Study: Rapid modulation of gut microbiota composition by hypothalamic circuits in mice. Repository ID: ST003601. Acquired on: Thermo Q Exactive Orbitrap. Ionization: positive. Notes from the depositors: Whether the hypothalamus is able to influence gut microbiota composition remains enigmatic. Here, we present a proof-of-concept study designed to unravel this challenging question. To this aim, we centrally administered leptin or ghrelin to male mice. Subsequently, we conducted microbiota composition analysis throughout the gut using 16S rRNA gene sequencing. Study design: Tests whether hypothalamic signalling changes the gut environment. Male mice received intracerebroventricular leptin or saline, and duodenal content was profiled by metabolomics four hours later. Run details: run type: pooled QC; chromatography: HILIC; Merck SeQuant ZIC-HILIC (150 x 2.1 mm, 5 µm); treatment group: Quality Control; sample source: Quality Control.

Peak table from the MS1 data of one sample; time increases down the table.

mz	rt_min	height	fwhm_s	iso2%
125.106	9.61	2.3e5	19	-
447.224	9.61	1.7e5	26	-
382.196	9.61	1.7e5	22	-
363.169	9.61	1.7e5	19	-
125.071	9.61	1.5e5	51	-
613.355	9.61	1.5e5	16	-
371.228	9.61	1.2e5	16	-
527.318	9.61	1.1e5	26	-
488.271	9.61	1.0e5	45	-
783.571	9.61	9.9e4	26	-
217.118	9.61	9.7e4	22	-
155.081	9.61	8.8e4	45	-
166.072	9.61	8.7e4	39	-
169.097	9.61	8.1e4	38	-
98.060	9.61	7.7e4	32	-
405.234	9.66	3.4e5	16	-
318.165	9.66	3.0e5	19	-
561.324	9.66	2.6e5	19	-
644.361	9.66	2.5e5	16	-
587.339	9.66	2.0e5	13	-
150.112	9.66	1.9e5	16	-
703.319	9.66	1.8e5	13	-
432.280	9.66	6.3e4	16	-
83.067	9.66	4.5e4	32	-
233.149	9.71	1.9e6	22	-
359.228	9.71	1.2e6	13	-
336.158	9.71	6.9e5	10	-
242.150	9.71	2.7e5	13	-
431.250	9.71	1.9e5	13	-
415.265	9.71	1.2e5	13	-
180.102	9.71	1.0e5	22	-
69.045	9.71	9.0e4	19	-
110.060	9.71	8.0e4	39	-
171.113	9.71	7.7e4	23	-
502.498	9.71	7.7e4	32	-
123.100	9.71	5.7e4	26	-
124.076	9.71	5.2e4	48	-
184.064	9.77	1.7e6	13	-
272.160	9.77	9.2e5	13	-
148.060	9.77	8.8e5	19	-
472.276	9.77	6.9e5	16	-
182.985	9.77	5.7e5	51	-
304.186	9.77	5.6e5	26	-
361.208	9.77	4.1e5	45	-
376.186	9.77	4.0e5	26	-
88.039	9.77	3.6e5	48	-
132.077	9.77	3.3e5	19	-
116.082	9.77	3.1e5	13	-
488.250	9.77	3.1e5	19	-
547.308	9.77	2.9e5	10	-
458.261	9.77	2.7e5	19	-
187.108	9.77	2.2e5	23	-
243.134	9.77	2.2e5	13	-
490.287	9.77	1.9e5	16	-
338.170	9.77	1.6e5	19	-
141.102	9.77	1.6e5	29	-
81.042	9.77	1.4e5	58	-
166.081	9.77	1.3e5	29	-
492.246	9.77	1.3e5	22	-
224.012	9.77	7.0e4	19	-
280.129	9.82	1.8e6	10	-
203.139	9.82	1.7e6	13	-
294.144	9.82	1.4e6	10	-
261.144	9.82	1.1e6	13	-
74.096	9.82	1.0e6	51	-
343.197	9.82	7.8e5	13	-
144.982	9.82	7.7e5	121	-
587.303	9.82	6.4e5	13	-
141.066	9.82	5.4e5	16	-
334.197	9.82	4.2e5	13	-
447.244	9.82	3.8e5	13	-
243.183	9.82	3.7e5	23	-
462.237	9.82	3.4e5	13	-
306.144	9.82	3.0e5	13	-
139.050	9.82	2.1e5	23	-
168.077	9.82	1.8e5	97	-
371.265	9.82	1.8e5	26	-
531.312	9.82	1.6e5	45	-
413.239	9.82	1.3e5	19	-
173.092	9.82	1.2e5	74	-
487.287	9.82	1.1e5	13	-
555.313	9.82	9.9e4	23	-
441.216	9.82	8.0e4	19	-
212.149	9.82	5.2e4	22	-
290.171	9.88	1.6e6	16	-
262.118	9.88	1.4e6	10	-
324.155	9.88	9.9e5	25	-
331.197	9.88	7.9e5	19	-
64.016	9.88	7.3e5	45	-
198.097	9.88	5.7e5	10	-
430.266	9.88	3.2e5	23	-
168.066	9.88	3.1e5	16	-
407.194	9.88	2.9e5	10	-
200.165	9.88	2.6e5	10	-
419.250	9.88	2.6e5	13	-
428.250	9.88	2.5e5	10	-
501.303	9.88	2.2e5	10	-
201.123	9.88	2.2e5	29	-
186.149	9.88	1.8e5	10	-
344.181	9.88	1.5e5	19	-
127.087	9.88	1.4e5	77	-
476.271	9.88	1.2e5	16	-
454.265	9.88	1.2e5	16	-
502.286	9.88	1.1e5	13	-
333.185	9.88	1.1e5	29	-
517.298	9.88	9.1e4	29	-
103.054	9.88	8.7e4	26	-
133.108	9.88	7.5e4	48	-
152.082	9.88	6.9e4	26	-
191.105	9.93	1.2e6	10	-
118.065	9.93	6.4e5	19	-
121.065	9.93	5.6e5	10	-
531.277	9.93	3.8e5	13	-
403.218	9.93	2.4e5	16	-
414.234	9.93	2.1e5	16	-
388.218	9.98	5.5e5	13	-
108.058	9.98	2.1e5	89	-
253.118	10.04	1.1e6	13	-
231.145	10.04	7.2e5	16	-
156.042	10.04	6.6e5	16	-
192.102	10.04	2.7e5	19	-
118.097	10.09	1.1e6	19	-
119.093	10.09	3.4e5	16	-
120.056	10.09	2.6e5	141	-
354.336	10.09	1.7e5	122	-
164.092	10.09	1.7e5	22	-
92.002	10.09	1.6e5	19	-
317.182	10.14	1.0e6	13	-
233.149	10.14	3.0e5	19	-
408.310	10.14	2.0e5	131	-
391.218	10.14	1.8e5	22	-
362.192	10.14	1.0e5	22	-
75.076	10.19	1.6e6	10	-
245.161	10.19	1.4e6	16	-
152.070	10.19	7.8e5	29	-
302.171	10.19	2.8e5	25	-
160.097	10.19	2.5e5	10	-
417.234	10.19	2.2e5	13	-
402.234	10.19	2.1e5	13	-
405.234	10.19	2.0e5	19	-
409.244	10.19	1.7e5	45	-
432.244	10.19	1.7e5	16	-
348.176	10.19	1.4e5	25	-
383.228	10.19	1.3e5	19	-
246.145	10.25	1.1e6	13	-
74.096	10.25	1.1e6	25	-
108.068	10.25	6.5e5	141	-
407.159	10.25	6.3e5	10	-
94.053	10.25	5.9e5	551	-
161.092	10.25	5.2e5	13	-
320.181	10.25	4.3e5	22	-
146.980	10.25	3.5e5	124	-
347.192	10.25	3.4e5	16	-
66.034	10.25	3.3e5	112	-
148.097	10.25	2.9e5	25	-
517.297	10.25	2.3e5	13	-
168.077	10.25	1.9e5	60	-
444.245	10.25	1.6e5	19	-
437.203	10.25	1.6e5	16	-
111.055	10.25	1.3e5	25	-
787.602	10.25	1.3e5	19	-
533.325	10.25	1.2e5	38	-
257.160	10.25	9.9e4	16	-
115.087	10.30	1.2e6	10	-
64.016	10.30	1.2e6	16	-
141.066	10.30	9.5e5	16	-
221.170	10.30	6.9e5	10	-
83.058	10.30	5.4e5	22	-
247.129	10.30	5.4e5	22	-
83.058	10.30	4.6e5	19	-
515.282	10.30	4.4e5	16	-
468.317	10.30	4.1e5	10	-
62.060	10.30	4.0e5	19	-
260.160	10.30	3.3e5	16	-
373.208	10.30	2.3e5	16	-
132.092	10.30	1.7e5	32	-
454.265	10.30	1.1e5	13	-
110.054	10.30	7.3e4	19	-
93.045	10.30	7.2e4	19	-
89.071	10.30	6.1e4	16	-
128.071	10.35	1.7e6	13	-
219.134	10.35	7.9e5	13	-
79.029	10.35	7.2e5	201	-
334.139	10.35	6.2e5	22	-
243.183	10.35	4.9e5	13	-
88.112	10.35	4.9e5	29	-
294.145	10.35	4.6e5	13	-
116.107	10.35	3.9e5	54	-
105.068	10.35	3.8e5	13	-
318.165	10.35	3.2e5	25	-
377.203	10.35	2.2e5	13	-
82.042	10.35	2.2e5	86	-
274.022	10.35	1.6e5	25	-
306.279	10.35	1.3e5	124	-
190.107	10.35	1.3e5	13	-
155.118	10.35	1.0e5	54	-
316.186	10.35	9.4e4	13	-
122.027	10.41	5.5e5	51	-
196.097	10.41	5.5e5	16	-
106.086	10.41	3.6e5	13	-
290.160	10.41	2.1e5	13	-
488.250	10.41	1.1e5	16	-
131.090	10.41	1.1e5	19	-
131.162	10.41	8.4e4	44	-
64.016	10.46	1.7e6	10	-
105.042	10.46	8.8e5	22	-
357.249	10.46	7.0e5	13	-
134.081	10.46	6.0e5	19	-
88.076	10.46	4.7e5	32	-
204.134	10.46	3.1e5	22	-
616.329	10.46	2.3e5	16	-
184.094	10.46	2.1e5	13	-
357.213	10.46	1.7e5	32	-
106.052	10.46	1.2e5	41	-
156.138	10.46	1.2e5	16	-
100.112	10.46	1.2e5	35	-
162.103	10.51	1.3e6	25	-
162.167	10.51	1.1e6	19	-
103.039	10.51	7.5e5	16	-
162.101	10.51	4.2e5	19	-
276.155	10.51	3.3e5	19	-
67.029	10.51	1.4e5	60	-
85.028	10.51	1.1e5	16	-
83.065	10.51	9.1e4	19	-
92.037	10.51	7.0e4	25	-
83.067	10.51	6.1e4	19	-
156.042	10.56	1.4e6	19	-
200.164	10.62	1.1e6	13	-
138.116	10.62	8.7e5	38	-
186.149	10.62	8.0e5	13	-
80.009	10.62	6.1e5	22	-
303.166	10.62	5.7e5	22	-
92.110	10.62	5.0e5	25	-
77.091	10.62	4.8e5	13	-
123.097	10.62	4.5e5	22	-
172.133	10.62	4.2e5	54	-
96.044	10.62	3.6e5	13	-
73.084	10.62	3.1e5	22	-
220.133	10.62	2.8e5	35	-
79.970	10.62	1.9e5	13	-
607.308	10.62	1.8e5	13	-
119.093	10.62	1.8e5	22	-
138.122	10.62	1.3e5	48	-
204.105	10.62	1.2e5	22	-
298.116	10.62	9.3e4	29	-
314.111	10.62	9.1e4	13	-
80.987	10.67	1.1e6	22	-
284.029	10.67	9.3e5	13	-
79.971	10.67	8.9e5	22	-
162.059	10.67	8.6e5	29	-
234.149	10.67	7.2e5	25	-
121.016	10.67	5.3e5	19	-
114.893	10.67	4.8e5	16	-
280.818	10.67	4.5e5	13	-
79.993	10.67	3.9e5	22	-
184.133	10.67	2.7e5	25	-
218.121	10.67	2.6e5	22	-
79.985	10.67	2.4e5	22	-
79.995	10.67	2.3e5	19	-
140.995	10.67	2.3e5	13	-
162.134	10.67	2.2e5	19	-
79.997	10.67	1.9e5	13	-
132.110	10.67	1.8e5	38	-
162.137	10.67	1.8e5	22	-
162.091	10.67	1.8e5	25	-
79.998	10.67	1.8e5	19	-
210.112	10.67	1.7e5	29	-
79.983	10.67	1.7e5	16	-
79.984	10.67	1.6e5	13	-
139.915	10.67	1.6e5	19	-
366.777	10.67	8.7e4	13	-
131.049	10.67	6.2e4	29	-
542.732	10.72	1.8e6	13	-
376.806	10.72	1.6e6	13	-
460.768	10.72	1.3e6	13	-
544.730	10.72	9.3e5	13	-
626.692	10.72	8.6e5	13	-
210.882	10.72	4.7e5	13	-
628.691	10.72	4.5e5	13	-
220.901	10.72	4.4e5	13	-
126.921	10.72	4.3e5	16	-
294.843	10.72	4.2e5	16	-
710.653	10.72	4.2e5	10	-
168.930	10.72	2.4e5	13	-
190.912	10.72	2.2e5	16	-
378.804	10.72	1.9e5	13	-
189.017	10.72	1.8e5	22	-
193.998	10.72	1.7e5	16	-
546.727	10.72	1.6e5	13	-
79.988	10.78	1.3e6	19	-
132.066	10.78	1.3e6	19	-
63.064	10.78	1.2e6	13	-
187.108	10.78	1.2e6	16	-
150.076	10.78	9.8e5	32	-
152.022	10.78	2.9e5	41	-
134.109	10.78	2.4e5	38	-
216.123	10.78	1.2e5	25	-
82.985	10.78	8.4e4	22	-
119.090	10.83	1.8e6	22	-
130.123	10.83	2.1e5	54	-
79.993	10.88	1.1e6	25	-
233.078	10.88	9.4e4	22	-
64.016	10.93	7.4e5	13	-
103.087	10.93	4.6e5	13	-
146.165	10.93	3.5e5	32	-
156.102	10.93	3.2e5	16	-
142.086	10.93	3.1e5	41	-
206.117	10.93	2.3e5	41	-
142.123	10.93	1.9e5	29	-
113.071	10.93	1.7e5	57	-
156.138	10.93	1.2e5	19	-
160.079	10.93	9.1e4	13	-
128.082	10.93	8.7e4	19	-
198.087	10.99	1.9e6	10	-
74.096	10.99	1.3e6	63	-
157.097	10.99	8.5e5	13	-
413.203	10.99	5.6e5	10	-
284.160	10.99	5.5e5	13	-
275.160	10.99	4.8e5	10	-
147.076	10.99	4.5e5	22	-
188.103	10.99	4.3e5	13	-
176.107	10.99	2.9e5	22	-
444.245	10.99	1.8e5	19	-
418.229	10.99	1.2e5	16	-
82.053	10.99	9.7e4	51	-
152.082	10.99	9.1e4	16	-
136.043	10.99	8.8e4	16	-
128.071	11.04	1.1e6	44	-
121.065	11.04	8.3e5	29	-
87.044	11.04	7.2e5	29	-
86.060	11.04	6.9e5	41	-
147.078	11.04	2.8e5	19	-
204.134	11.04	2.7e5	22	-
75.076	11.04	1.7e5	19	-
175.110	11.04	1.5e5	25	-
161.107	11.04	1.3e5	22	-
172.096	11.04	1.1e5	16	-
183.084	11.04	9.4e4	19	-
140.082	11.04	9.1e4	51	-
190.127	11.04	9.1e4	16	-
215.139	11.09	1.8e6	13	-
70.065	11.09	1.8e6	25	-
164.092	11.09	1.5e6	32	-
133.032	11.09	1.2e6	47	-
180.087	11.09	1.2e6	16	-
215.069	11.09	1.2e6	13	-
245.186	11.09	1.1e6	19	-
432.245	11.09	6.8e5	13	-
347.192	11.09	6.2e5	13	-
203.139	11.09	6.0e5	16	-
177.102	11.09	5.4e5	44	-
121.081	11.09	4.7e5	41	-
160.076	11.09	4.1e5	38	-
144.066	11.09	3.8e5	44	-
114.055	11.09	2.6e5	38	-
139.086	11.09	2.1e5	16	-
117.068	11.09	1.8e5	29	-
83.049	11.09	1.5e5	41	-
377.202	11.09	1.2e5	19	-
139.050	11.09	1.2e5	19	-
154.086	11.09	1.0e5	19	-
90.049	11.15	1.3e6	16	-
333.176	11.15	9.5e5	16	-
388.219	11.15	7.0e5	13	-
219.134	11.15	5.9e5	13	-
314.171	11.15	5.5e5	19	-
127.087	11.15	4.9e5	28	-
520.509	11.15	4.8e5	47	-
129.104	11.15	3.7e5	54	-
758.569	11.15	3.5e5	22	-
372.310	11.15	2.5e5	150	-
276.155	11.15	2.0e5	22	-
502.498	11.15	1.9e5	73	-
155.069	11.15	1.7e5	38	-
173.092	11.15	1.5e5	22	-
128.107	11.15	1.5e5	57	-
786.599	11.15	1.5e5	35	-
90.059	11.20	1.1e6	19	-
239.102	11.20	8.4e5	16	-
145.097	11.20	6.0e5	16	-
322.106	11.20	5.2e5	9	-
201.123	11.20	4.3e5	28	-
107.065	11.20	4.0e5	16	-
124.073	11.20	3.8e5	19	-
60.081	11.20	3.3e5	163	-
199.108	11.20	2.5e5	28	-
122.027	11.20	2.2e5	22	-
182.030	11.20	1.4e5	35	-
90.032	11.25	1.9e6	12	-
132.086	11.25	1.2e6	13	-
90.060	11.25	7.3e5	25	-
144.081	11.25	2.9e5	47	-
90.045	11.25	2.5e5	16	-
92.002	11.25	2.3e5	35	-
103.054	11.25	2.1e5	41	-
83.040	11.25	2.0e5	54	-
104.053	11.25	1.8e5	28	-
226.118	11.25	1.3e5	38	-
87.079	11.30	1.2e6	13	-
285.128	11.30	9.7e5	13	-
